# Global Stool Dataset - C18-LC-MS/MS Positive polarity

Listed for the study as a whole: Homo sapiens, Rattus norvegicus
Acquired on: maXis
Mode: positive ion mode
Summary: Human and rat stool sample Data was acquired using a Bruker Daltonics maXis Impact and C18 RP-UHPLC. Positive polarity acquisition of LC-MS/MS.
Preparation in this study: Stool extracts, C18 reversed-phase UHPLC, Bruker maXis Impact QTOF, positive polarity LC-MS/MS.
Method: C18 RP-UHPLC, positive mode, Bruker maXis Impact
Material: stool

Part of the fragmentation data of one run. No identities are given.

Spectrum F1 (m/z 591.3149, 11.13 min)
107.8546 16
121.1030 22
125.0857 16
166.0883 14
221.0820 15
231.1710 15
277.2152 21
279.2303 17
283.1341 33
287.2041 15
294.2979 14
299.1345 19
301.1438 22
315.1864 20
319.1518 32
321.2329 15
343.1666 100
344.1660 55
345.1745 17
577.7928 18
589.3818 20
591.3210 19

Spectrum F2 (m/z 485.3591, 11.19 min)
123.1129 12
151.0796 13
153.0232 15
159.1143 14
162.0184 12
162.0910 20
170.1199 12
208.0980 44
209.9996 14
258.2646 14
284.1972 16
293.0989 13
303.1794 12
304.2611 15
323.2884 12
361.2277 21
371.1715 12
387.2488 16
482.3934 17
483.3468 16
483.4077 18
485.3571 100

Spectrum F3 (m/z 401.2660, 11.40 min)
115.9566 11
120.0488 12
131.0850 10
140.1085 11
146.0235 10
151.0721 11
159.9703 11
172.1271 11
175.1498 10
176.9170 10
211.0608 10
237.0666 14
257.2293 10
262.0669 11
284.2607 17
331.9552 21
335.2081 10
341.2596 11
342.2477 14
354.7138 11
399.3057 19
401.2670 100

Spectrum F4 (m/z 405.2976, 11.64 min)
109.9851 7
131.0897 5
152.0070 5
166.9820 6
168.9682 7
171.1456 6
172.9942 6
179.9838 6
185.0131 5
187.1172 6
207.0184 7
238.0563 5
285.0994 8
285.1263 6
291.0268 6
305.2243 5
339.2281 13
342.1623 5
342.2542 6
366.2431 5
376.6824 7
405.2972 100

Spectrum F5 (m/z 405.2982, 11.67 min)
95.0825 6
105.0695 6
151.0967 6
152.0707 8
199.0179 6
205.0147 6
207.1062 6
219.2124 6
221.1443 6
230.0347 7
236.8802 6
244.8762 6
248.0623 5
299.0880 7
323.2278 6
327.2175 6
329.1620 6
338.6601 7
357.2402 7
359.0852 7
386.2990 6
405.2968 100

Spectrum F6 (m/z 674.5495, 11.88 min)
166.0840 1
169.9151 1
175.1340 1
236.2318 1
262.1087 1
288.2729 1
293.2080 2
319.2303 1
334.2553 1
337.2075 1
357.2112 1
377.2343 1
403.2783 3
410.0989 1
414.8544 1
579.4424 1
656.5419 7
657.5415 3
658.5508 2
658.6807 1
672.5316 1
674.5500 100

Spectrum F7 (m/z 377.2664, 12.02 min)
101.0720 11
113.0583 19
129.0766 11
135.0787 13
145.0980 16
150.9890 11
160.0736 12
162.8139 11
167.9981 11
170.0785 15
184.9904 13
191.0119 11
195.0744 15
245.1531 11
269.2300 12
295.2708 15
299.1224 11
303.2758 11
319.2626 13
333.1482 19
337.2094 17
377.2651 100

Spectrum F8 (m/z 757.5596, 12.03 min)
377.2657 85
378.2701 21
403.2819 100
404.2857 33
405.2878 4

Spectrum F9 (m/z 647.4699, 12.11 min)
165.0509 8
166.0868 8
192.9149 9
206.1432 8
227.0807 8
285.1800 8
286.2720 8
304.9015 9
309.2063 8
314.0735 11
337.2130 9
355.2272 11
370.2101 8
387.2489 8
423.2205 8
426.2643 9
481.3933 11
483.1962 8
545.8528 8
624.0210 8
628.3264 8
647.4698 100

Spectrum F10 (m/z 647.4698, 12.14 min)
140.0682 13
172.1144 15
175.1316 13
177.1127 12
184.8879 21
201.1200 14
250.8786 15
289.9192 12
299.1328 15
310.3157 14
315.1736 13
321.2760 13
327.2284 19
379.0551 15
389.7604 13
409.0937 15
475.2681 13
520.2423 13
561.1116 13
644.3817 14
645.5602 14
647.4741 100

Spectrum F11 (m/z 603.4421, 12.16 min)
77.0416 9
131.0852 8
139.1153 8
140.0679 13
141.0727 9
164.0082 8
166.0843 10
172.0177 9
173.1408 8
185.9906 8
187.1472 11
235.0940 8
313.1198 10
325.2789 9
327.2291 15
399.2554 8
480.1122 9
483.4892 11
548.9784 10
597.4863 9
601.3503 9
603.4425 100

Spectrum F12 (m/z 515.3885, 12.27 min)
98.0654 10
111.1180 11
126.0102 10
137.0807 11
185.1079 12
190.1010 12
193.1415 11
208.0112 12
238.0688 15
248.9085 10
251.0582 10
252.0512 11
257.2532 10
263.0658 10
267.2184 10
271.2038 11
288.1485 10
357.2571 12
375.3183 12
424.2355 10
458.2715 10
515.3908 100

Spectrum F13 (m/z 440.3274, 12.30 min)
82.9356 10
111.0885 9
114.0601 8
126.1329 9
132.1227 8
140.0688 26
141.0700 8
158.0338 29
162.1323 9
173.1302 8
185.0429 11
201.0015 15
206.0434 13
225.0246 9
305.2813 14
313.1442 8
313.2603 8
315.1629 12
359.1868 8
417.2106 9
434.9218 9
440.3247 100

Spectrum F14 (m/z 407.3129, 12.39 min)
110.0664 12
132.0930 13
160.0962 11
164.1036 12
167.0128 13
167.0744 12
171.0870 15
184.0734 12
189.0854 12
193.9128 12
206.0804 12
241.1979 11
242.0228 13
257.2147 12
268.8876 12
294.1174 12
315.2829 12
317.1740 11
324.3305 12
371.3046 12
405.2619 19
407.3152 100

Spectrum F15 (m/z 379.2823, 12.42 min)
125.0182 7
134.0259 7
137.1412 7
167.8307 6
219.1241 7
227.8962 6
278.1446 7
279.2629 8
285.1531 7
289.1851 6
292.1572 6
305.0994 7
313.2056 10
315.0465 6
316.0847 7
319.2554 10
320.1760 7
341.2548 6
342.2874 8
351.1591 7
369.9271 6
379.2828 100

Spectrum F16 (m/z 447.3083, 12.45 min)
91.0549 9
111.0823 11
133.1059 10
140.0686 9
143.0937 11
151.0739 14
151.1040 8
165.0920 21
177.0873 10
189.1293 9
229.1311 10
269.2398 8
289.9902 8
295.1976 8
313.2146 8
331.2244 8
350.2732 9
387.2865 10
401.2038 8
402.9775 9
412.1750 8
447.3083 100

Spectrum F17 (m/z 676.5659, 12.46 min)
127.0409 5
139.0636 4
173.0753 4
233.1777 5
278.2431 4
305.2452 5
321.2390 6
335.1357 4
345.2394 4
351.2516 7
367.1187 4
367.2215 4
379.2802 7
380.2841 6
393.3356 4
439.1854 4
608.4387 4
656.5402 8
674.4308 5
674.5480 56
674.6454 4
676.5662 100

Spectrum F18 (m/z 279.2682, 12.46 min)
95.0844 6
106.0703 6
107.0831 6
117.0681 6
121.1031 10
129.0675 6
138.9113 6
149.0231 100
150.0268 13
153.0651 6
155.0833 6
166.9897 6
210.1322 7
211.1385 6
215.1349 7
216.0543 6
217.9869 8
221.1768 6
222.1949 7
231.2301 7
234.1315 11
235.1259 9

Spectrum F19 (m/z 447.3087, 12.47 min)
111.1221 10
125.0267 10
128.9637 10
142.0733 11
144.0917 10
165.0908 19
166.9461 12
167.0729 10
169.0846 11
170.1123 11
184.8953 10
188.1192 10
214.1390 10
245.2341 10
263.1431 10
320.0765 10
333.1192 10
379.2803 20
384.0832 10
387.2855 23
422.3787 10
447.3077 100

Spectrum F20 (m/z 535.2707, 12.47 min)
215.1437 4
270.9320 4
431.1042 4
434.2479 8
435.2240 6
435.2539 5
436.2592 6
447.2197 11
448.2213 4
448.2739 5
449.2447 6
461.2313 4
461.2567 5
465.3021 5
496.1719 4
506.2254 7
507.2747 14
508.2766 10
509.2403 4
509.2956 5
533.2647 5
535.2689 100

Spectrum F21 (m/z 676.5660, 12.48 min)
149.0919 4
155.0685 4
279.2464 4
283.1863 4
321.2393 7
322.2421 4
323.2171 5
327.2186 5
330.9424 4
334.6847 4
351.2567 7
352.2537 5
355.2556 5
379.2787 11
397.2521 4
405.9157 4
490.2346 4
538.0097 4
557.5154 5
570.1599 4
674.5504 32
676.5665 100

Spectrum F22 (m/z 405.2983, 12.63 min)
111.1138 8
123.9437 8
125.0660 9
154.1147 7
158.1007 10
164.1280 7
171.0028 9
179.0067 8
180.9854 9
196.0920 10
216.1948 12
219.0979 8
229.0893 8
252.1082 8
264.2722 9
303.0755 9
321.1628 7
327.2251 8
355.2089 7
360.3217 68
361.3279 17
405.2978 100

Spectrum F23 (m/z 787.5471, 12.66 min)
109.1011 3
124.0832 5
167.1080 3
184.0763 3
210.0892 3
215.1439 3
236.1131 3
351.2477 3
358.2757 3
363.1650 3
389.0272 3
395.2568 12
396.2567 5
405.3011 11
405.3596 6
406.3277 9
471.2556 3
482.4498 3
519.3228 3
531.3410 3
780.0582 3
787.5515 100

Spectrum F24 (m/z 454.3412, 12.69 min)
70.0960 12
95.0867 8
108.0820 10
126.9716 9
149.0260 13
151.0773 16
159.1233 9
167.1029 9
172.0474 17
184.9863 8
186.0151 8
190.0600 10
213.0846 9
215.8909 11
240.1189 9
259.2369 11
305.2807 13
357.1595 9
362.7257 10
413.2859 9
451.2352 14
454.3429 100

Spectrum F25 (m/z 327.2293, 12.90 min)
97.0620 8
107.0840 7
115.9633 8
117.0688 7
118.9626 11
120.8650 8
140.0689 8
159.0769 7
166.0537 8
189.0885 8
202.1024 7
203.1805 7
215.8909 12
223.8694 7
235.8952 14
238.8793 7
243.8839 10
256.2660 7
264.2795 8
281.1165 11
325.2150 11
327.2298 100

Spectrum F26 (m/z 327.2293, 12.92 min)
107.0862 17
109.1011 13
120.0861 13
123.0778 18
151.1506 15
167.0824 12
187.8523 13
200.1404 12
217.8863 14
230.0259 15
233.8985 13
244.8949 12
245.1129 12
249.1627 12
256.2596 14
261.1865 12
261.8904 12
279.2333 14
284.2971 14
288.1722 12
325.2396 23
327.2307 100

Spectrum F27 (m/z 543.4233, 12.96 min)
140.0652 12
147.1188 12
181.0415 10
205.0206 9
220.9908 9
226.2520 9
268.9206 10
271.2301 9
286.7029 9
328.2470 10
328.7549 10
361.1299 9
415.9734 10
420.1840 10
421.2808 11
451.0199 9
508.3871 10
528.0955 9
529.4321 10
541.3395 10
541.4067 10
543.4225 100

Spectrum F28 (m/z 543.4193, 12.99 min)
140.0759 12
151.1115 11
168.9813 11
257.1544 16
264.8420 11
273.1649 11
290.1529 12
296.9333 11
304.2600 12
311.2409 11
337.1622 11
337.2024 11
356.0897 11
377.1884 13
395.6732 11
400.7182 13
406.3366 13
407.2506 11
435.0881 11
499.1209 12
508.3199 11
543.4213 100

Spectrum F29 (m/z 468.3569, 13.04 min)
123.1175 14
139.0756 11
149.0903 11
167.0105 12
168.0319 11
168.0860 13
186.0631 33
187.0033 11
187.0676 21
189.0095 12
206.0209 10
207.0435 11
229.1586 11
253.0781 13
284.1475 13
299.1710 12
305.2809 19
311.2832 11
315.9085 11
343.1637 14
375.4265 12
468.3565 100

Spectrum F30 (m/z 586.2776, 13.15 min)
227.1174 4
269.1024 6
286.1312 15
287.1346 5
288.1464 9
297.1232 5
299.1391 100
300.1425 25
301.1541 41
302.1594 9

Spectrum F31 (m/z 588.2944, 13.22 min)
288.1466 28
289.1493 7
299.1381 8
301.1548 100
302.1578 24
588.2925 5

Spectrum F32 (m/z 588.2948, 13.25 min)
288.1476 25
289.1501 5
299.1393 5
301.1553 100
302.1578 21
588.2940 4

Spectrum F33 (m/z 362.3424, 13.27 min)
96.0831 9
105.0717 14
107.0492 10
107.0911 12
128.1053 8
135.1172 9
145.0982 10
147.1164 9
154.1251 10
210.1959 10
211.1104 9
214.1183 8
224.2474 10
226.1594 8
229.1375 8
237.1100 8
238.2193 10
262.0804 9
262.2671 8
271.1451 8
323.1747 9
362.3403 100

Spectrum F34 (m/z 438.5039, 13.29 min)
114.0900 6
121.1002 6
169.1003 6
170.9951 6
173.0124 7
179.0386 7
196.1143 7
232.0817 6
244.1927 6
270.3251 6
273.0895 7
313.2256 6
315.1070 6
333.1740 7
367.2449 8
392.2744 7
397.3120 6
401.3477 6
428.1136 6
435.3745 7
436.3248 8
438.5043 100

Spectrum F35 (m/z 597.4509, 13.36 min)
111.1222 15
125.1327 15
149.1000 12
151.1482 14
176.1355 12
193.1582 12
220.8698 15
260.2109 12
270.1052 14
271.2365 14
273.9903 12
279.2376 14
295.2302 16
315.2340 13
317.2028 17
319.2265 17
349.1956 14
373.2267 13
579.4390 12
586.2774 12
595.4315 17
597.4462 100

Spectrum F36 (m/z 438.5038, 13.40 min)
107.9642 7
116.9742 8
117.8746 8
132.8985 8
143.0118 8
149.0273 12
149.1315 7
168.0164 8
171.0002 7
184.9891 8
194.0291 7
195.0357 8
205.0547 7
223.9586 8
238.0904 7
261.2186 8
268.1421 8
270.3174 12
276.9594 7
353.1963 8
398.2594 8
438.4995 100

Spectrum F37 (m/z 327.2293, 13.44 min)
98.9610 6
103.0743 7
111.0812 6
153.0726 7
154.0925 6
165.1098 13
181.1593 6
215.8916 8
232.1744 7
233.8981 10
234.0438 7
238.8811 8
239.0053 7
243.8886 6
246.8775 7
256.2694 9
263.8893 6
284.2985 16
285.2772 9
287.0969 6
325.2222 13
327.2298 100

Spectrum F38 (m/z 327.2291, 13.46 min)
117.9627 10
124.1119 7
126.9760 8
127.9972 7
158.0207 7
165.1072 8
166.0997 9
169.1028 7
177.0890 7
192.8819 7
231.0580 9
231.8685 8
233.8966 8
239.8849 11
251.9071 8
256.8931 7
271.2137 8
284.2912 17
289.1482 8
325.2135 20
325.3325 12
327.2293 100

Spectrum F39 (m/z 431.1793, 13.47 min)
93.0679 5
135.0779 5
136.1051 6
140.1159 6
151.0759 30
151.1066 6
162.8216 5
163.0779 6
163.1102 7
164.0841 22
191.1063 41
192.1101 8
203.1067 6
211.1680 5
217.1183 6
307.2630 5
318.2124 5
341.2074 5
369.3313 8
415.1509 18
416.2056 6
431.1780 100

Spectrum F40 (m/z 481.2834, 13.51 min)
140.9901 6
147.0295 5
173.1278 5
184.8920 5
190.0079 6
251.1243 6
255.2995 5
272.1703 5
272.9399 5
285.0326 6
291.1865 5
295.1344 5
314.1795 5
326.1184 6
343.2187 13
353.1999 6
362.2299 6
436.2539 5
443.8134 7
445.3222 6
479.3896 5
481.2829 100

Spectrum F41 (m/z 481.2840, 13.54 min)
95.0864 9
113.1344 9
119.9663 7
152.0365 7
170.9924 7
201.0074 8
204.8640 7
216.1772 7
225.1083 7
233.0413 8
280.1740 8
281.0997 7
307.1516 8
317.2487 7
343.2666 8
345.2176 7
353.2484 7
403.7682 9
425.2106 7
478.3441 7
479.2591 7
481.2871 100

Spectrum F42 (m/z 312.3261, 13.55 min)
91.0539 6
98.8918 6
109.1011 6
119.0840 6
123.0976 6
130.1188 7
142.9916 7
143.0843 7
149.1366 6
159.1170 6
162.1097 6
163.0347 6
172.2033 6
177.1604 6
207.0148 7
271.1776 6
272.2786 6
283.1464 6
295.1617 6
297.1766 6
310.3192 8
312.3256 100

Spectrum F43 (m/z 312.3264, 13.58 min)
98.9749 9
106.0704 10
107.0821 9
117.0667 9
133.0338 10
135.0853 13
148.0823 10
172.0911 12
185.1297 10
191.0451 10
204.9608 11
211.0872 9
211.1104 9
216.0808 9
228.2327 9
252.1429 9
253.1160 9
265.1171 9
271.1679 9
293.2458 10
295.2643 10
312.3260 100

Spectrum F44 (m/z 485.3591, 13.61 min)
109.8749 15
133.0728 12
137.1437 12
139.0545 9
158.9667 9
167.9933 10
199.0032 11
199.0257 9
214.0695 11
306.2502 12
307.1239 10
314.0670 9
343.2280 13
351.2529 9
385.1480 12
421.2362 9
422.1056 10
466.2122 10
471.3897 11
483.2036 10
483.3898 15
485.3594 100

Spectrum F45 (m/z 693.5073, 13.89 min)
97.0640 7
180.0800 6
188.9136 6
321.2394 25
322.2405 7
323.3354 7
337.2404 9
348.1044 7
355.2685 6
356.2729 6
357.2762 6
372.2250 6
399.1207 7
400.1181 6
407.2107 6
491.3095 6
496.2521 6
578.8458 6
691.5104 8
691.5982 7
691.6787 6
693.5057 100

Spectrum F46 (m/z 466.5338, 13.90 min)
109.0982 10
111.0908 10
120.0905 18
139.0802 14
145.0168 12
147.0826 9
155.9933 10
185.0082 12
189.0154 10
193.0477 10
231.0914 11
278.0522 10
327.2311 15
335.0924 13
357.1935 10
366.6546 11
397.3516 12
397.4427 10
431.3441 10
462.7934 10
464.3512 10
466.5371 100

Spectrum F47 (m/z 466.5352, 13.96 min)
176.9806 12
187.0269 9
191.0341 9
198.9958 7
213.0411 8
227.0647 10
241.8717 9
242.2861 8
271.2465 9
283.0528 8
285.8286 10
298.3438 8
325.2719 7
339.1801 13
343.1857 7
355.2614 9
384.2316 7
424.3258 8
464.1199 10
464.2374 8
464.3083 8
466.5335 100

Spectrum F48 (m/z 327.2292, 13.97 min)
124.0884 11
129.1377 7
133.1002 7
160.9854 7
165.1226 7
186.2219 7
187.1174 6
192.8666 9
207.1232 7
210.8856 7
212.8786 10
215.8870 15
217.8840 9
229.1644 7
232.8836 7
233.8970 19
238.8700 8
247.8841 8
261.8931 7
301.3200 6
325.2134 11
327.2296 100

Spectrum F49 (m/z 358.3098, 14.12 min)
109.1011 10
121.1033 10
133.0017 10
133.0843 9
137.0948 10
175.1134 9
187.1474 9
190.1615 10
192.1181 11
205.1644 10
234.9875 9
247.0900 9
247.8780 10
258.1820 10
259.1699 9
269.2076 10
275.2090 9
286.2119 12
311.2481 13
317.2666 10
356.3112 10
358.3124 100

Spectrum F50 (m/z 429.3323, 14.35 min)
149.1000 19
165.0971 13
167.1102 12
182.0648 12
183.0396 13
186.9979 14
191.1092 14
211.1133 13
229.1165 12
245.0477 12
250.1490 12
262.1415 13
269.1457 14
270.0889 16
271.0797 13
278.0854 14
283.0763 14
285.1838 14
311.1710 12
367.2259 13
427.3382 22
429.3307 100

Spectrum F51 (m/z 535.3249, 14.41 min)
116.9442 12
158.9642 17
184.8972 13
197.1066 12
202.8803 12
234.0591 14
266.9587 12
277.1379 12
282.8122 11
316.8100 13
317.8050 15
318.7920 30
325.2130 19
336.8032 22
367.1688 12
395.8000 12
401.2004 14
430.6795 13
452.7995 12
489.8073 15
496.3275 12
535.3242 100

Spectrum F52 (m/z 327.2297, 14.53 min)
60.9714 6
71.9808 6
98.9611 11
115.9631 12
117.9627 10
158.9642 13
180.9910 7
186.2160 11
192.8719 10
200.8949 8
202.8665 7
203.8868 11
210.8823 8
215.8892 11
228.8932 8
232.9112 7
233.8992 20
235.8919 14
243.8877 9
261.8971 20
325.2152 15
327.2307 100

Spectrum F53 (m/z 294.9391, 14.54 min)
112.1093 12
115.9639 99
116.9709 10
117.9598 100
119.9532 16
121.9536 11
128.9617 10
133.9770 56
135.9708 17
149.0225 19
179.0680 10
186.9763 16
211.9466 20
221.1131 11
226.0370 10
229.9584 25
231.9475 12
238.1121 13
247.9683 11
249.9701 19
269.1915 11
285.1538 11

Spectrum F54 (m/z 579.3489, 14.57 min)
95.0827 13
100.9604 9
117.9848 10
156.0059 12
158.9668 28
185.0704 11
190.0493 14
219.1394 11
234.8781 11
262.2255 10
327.2183 9
328.1970 12
339.2793 11
387.2150 10
408.1704 14
446.9183 12
452.7150 10
460.8503 10
532.4282 10
576.4171 12
577.2789 10
579.3472 100

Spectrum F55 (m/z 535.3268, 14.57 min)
236.8287 14
254.9316 14
261.0872 16
267.1116 13
267.2711 17
287.1040 13
308.8125 14
318.7923 24
361.7971 14
363.8001 33
375.7889 14
381.7930 15
399.2880 17
406.8074 14
408.7879 19
426.7999 36
471.7915 16
489.7971 22
506.2478 14
529.5106 16
533.3215 14
535.3220 100

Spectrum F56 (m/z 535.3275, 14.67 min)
168.1171 11
173.1516 11
184.0713 10
219.2012 12
226.9346 12
247.2403 11
315.1991 11
317.7984 16
318.7913 15
319.1533 11
319.7892 12
334.8046 22
336.8082 11
355.2747 10
361.7994 18
363.7880 13
379.8060 11
406.7924 11
408.7873 11
426.8097 27
533.3318 10
535.3238 100

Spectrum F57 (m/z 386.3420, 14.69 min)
109.1001 7
129.0746 7
148.9764 8
175.0084 8
185.0110 7
185.1245 9
192.9844 8
199.0370 7
230.0775 7
241.1924 7
255.1951 8
268.1034 8
270.1905 8
271.1454 7
304.3087 7
311.1257 11
322.1217 6
325.0967 7
325.1792 10
340.1990 10
343.2173 8
386.3417 100

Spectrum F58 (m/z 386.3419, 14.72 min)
116.0539 7
139.1109 8
159.1172 7
172.1252 8
176.1066 7
181.9442 9
184.8920 7
201.0923 6
203.0334 8
203.1580 7
211.1539 7
235.0396 6
237.1255 7
244.1743 10
247.1715 7
267.2091 8
271.2436 7
295.0837 7
317.0757 7
341.1896 6
357.2893 8
386.3413 100

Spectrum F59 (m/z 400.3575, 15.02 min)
116.9830 7
126.9718 7
137.0671 6
153.8732 8
156.1376 7
163.0833 8
170.9953 6
231.0706 7
233.0449 10
237.1104 7
255.0968 6
256.9638 7
267.1378 8
284.2613 11
284.2920 6
343.2232 7
348.9585 6
352.2039 6
356.2856 6
384.3298 10
398.3460 11
400.3582 100

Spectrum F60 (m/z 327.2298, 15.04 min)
115.9663 14
116.9744 9
155.1110 6
192.8698 12
202.7645 6
202.8640 8
210.8846 14
215.8874 17
220.8723 9
222.8620 9
228.9001 9
233.9018 8
235.8965 7
238.8787 10
243.8840 8
245.8783 9
258.8791 8
261.8955 15
263.8873 7
268.1978 6
325.2150 13
327.2291 100

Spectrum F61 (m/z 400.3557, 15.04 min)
156.0134 6
166.0821 6
172.1339 16
173.0339 9
175.2057 6
194.1266 5
203.0136 6
221.2228 6
233.0690 7
259.1414 6
260.1727 5
284.2551 12
311.3081 6
314.9557 8
329.2386 6
354.2211 6
355.2665 6
372.1603 6
385.3422 6
387.3360 6
398.3414 6
400.3568 100

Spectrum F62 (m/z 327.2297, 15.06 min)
158.9576 10
171.0083 6
184.9812 9
192.8757 12
210.8802 9
215.8880 20
216.8873 8
217.8888 6
220.8674 8
228.8929 10
230.8708 10
231.8607 8
233.8995 12
236.8972 8
238.8809 13
239.8840 9
240.8715 7
243.8831 8
245.0293 6
261.8947 11
325.2125 24
327.2288 100

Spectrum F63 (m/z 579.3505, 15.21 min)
118.0604 10
138.0789 13
140.0455 10
211.0616 10
214.0755 10
215.0830 14
226.0637 9
255.0491 10
266.2775 13
287.1546 12
300.9860 11
313.1451 11
315.1321 11
326.1477 10
339.9424 10
369.0913 11
414.2732 10
479.1773 9
576.3195 15
577.3605 9
577.4510 10
579.3511 100
